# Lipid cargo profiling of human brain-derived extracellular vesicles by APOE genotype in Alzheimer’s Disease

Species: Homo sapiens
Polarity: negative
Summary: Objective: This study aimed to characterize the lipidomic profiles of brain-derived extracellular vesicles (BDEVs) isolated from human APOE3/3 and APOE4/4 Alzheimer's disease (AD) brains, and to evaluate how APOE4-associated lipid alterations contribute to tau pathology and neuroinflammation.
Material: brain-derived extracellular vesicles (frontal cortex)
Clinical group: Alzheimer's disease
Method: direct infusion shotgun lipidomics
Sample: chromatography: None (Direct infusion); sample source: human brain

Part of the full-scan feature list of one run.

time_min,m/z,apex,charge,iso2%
1.04,858.627,4.1e4,-,-
1.04,839.602,4.0e4,-,-
1.05,870.949,6.6e4,-,-
1.05,596.322,6.4e4,-,-
1.05,875.615,5.4e4,-,-
1.05,591.404,5.3e4,-,-
1.05,630.208,4.7e4,-,-
1.05,680.380,4.4e4,-,-
1.05,765.530,4.3e4,-,-
1.08,745.561,4.6e4,-,-
1.09,596.360,6.1e4,-,-
1.10,918.544,4.6e4,-,-
1.14,727.476,6.2e4,-,-
1.14,815.530,5.4e4,-,-
1.14,676.951,4.2e4,-,-
1.14,686.606,4.2e4,-,-
1.14,668.578,4.0e4,-,-
1.14,556.342,3.8e4,-,-
1.14,620.923,3.0e4,-,-
1.15,965.563,3.8e4,-,-
1.16,596.322,4.8e4,-,-
1.16,594.964,4.4e4,-,-
1.16,654.561,3.2e4,-,-
1.17,606.379,4.6e4,-,-
1.18,608.322,7.2e4,-,-
1.18,564.296,6.0e4,-,-
1.18,580.365,5.9e4,-,-
1.18,914.507,5.8e4,-,-
1.18,631.546,5.5e4,-,-
1.18,949.568,5.1e4,-,-
1.18,830.595,4.7e4,-,-
1.18,875.614,4.5e4,-,-
1.18,839.601,4.4e4,-,-
1.18,692.416,4.3e4,-,-
1.18,580.273,3.9e4,-,-
1.18,728.481,3.6e4,-,-
1.19,975.787,5.9e4,-,-
1.19,816.505,4.6e4,-,-
1.19,626.953,4.4e4,-,-
1.19,857.542,3.3e4,-,-
1.19,788.509,6.7e4,-,-
1.19,793.505,4.3e4,-,-
1.20,653.494,5.8e4,-,-
1.20,807.554,5.2e4,-,-
1.22,914.543,4.6e4,-,-
1.22,914.586,4.2e4,-,-
1.22,863.641,3.9e4,-,-
1.22,742.335,3.4e4,-,-
1.23,576.956,6.0e4,-,-
1.23,765.529,5.0e4,-,-
1.23,858.626,4.6e4,-,-
1.23,608.358,4.4e4,-,-
1.24,780.571,5.3e4,-,-
1.24,914.506,4.9e4,-,-
1.24,842.521,4.7e4,-,-
1.24,636.389,4.4e4,-,-
1.25,773.555,6.8e4,-,-
1.25,886.512,5.7e4,-,-
1.25,686.605,5.4e4,-,-
1.25,829.582,5.4e4,-,-
1.25,706.396,4.8e4,-,-
1.25,600.534,4.7e4,-,-
1.25,874.512,4.7e4,-,-
1.25,861.664,4.4e4,-,-
1.25,814.599,4.2e4,-,-
1.25,652.385,4.0e4,-,-
1.26,698.975,7.0e4,-,-
1.26,560.301,7.0e4,-,-
1.26,799.534,6.6e4,-,-
1.26,830.521,5.4e4,-,-
1.26,896.495,5.2e4,-,-
1.26,806.573,4.1e4,-,-
1.26,875.679,4.6e4,-,-
1.27,606.380,4.5e4,-,-
1.27,715.493,3.9e4,-,-
1.28,723.983,4.6e4,-,-
1.28,634.374,4.5e4,-,-
1.28,626.953,3.8e4,-,-
1.29,870.626,6.5e4,-,-
1.29,930.537,6.4e4,-,-
1.29,830.594,6.0e4,-,-
1.29,669.298,5.8e4,-,-
1.29,805.524,5.1e4,-,-
1.29,596.322,4.4e4,-,-
1.29,815.530,4.4e4,-,-
1.30,736.507,7.2e4,-,-
1.30,731.525,6.9e4,-,-
1.30,919.678,6.6e4,-,-
1.30,690.363,6.5e4,-,-
1.30,867.524,5.4e4,-,-
1.30,630.209,5.4e4,-,-
1.30,863.615,5.2e4,-,-
1.30,793.538,4.9e4,-,-
1.30,793.506,4.8e4,-,-
1.30,677.493,4.7e4,-,-
1.30,901.630,4.1e4,-,-
1.31,692.380,7.5e4,-,-
1.31,776.438,6.8e4,-,-
1.31,776.525,5.8e4,-,-
1.31,832.646,5.6e4,-,-
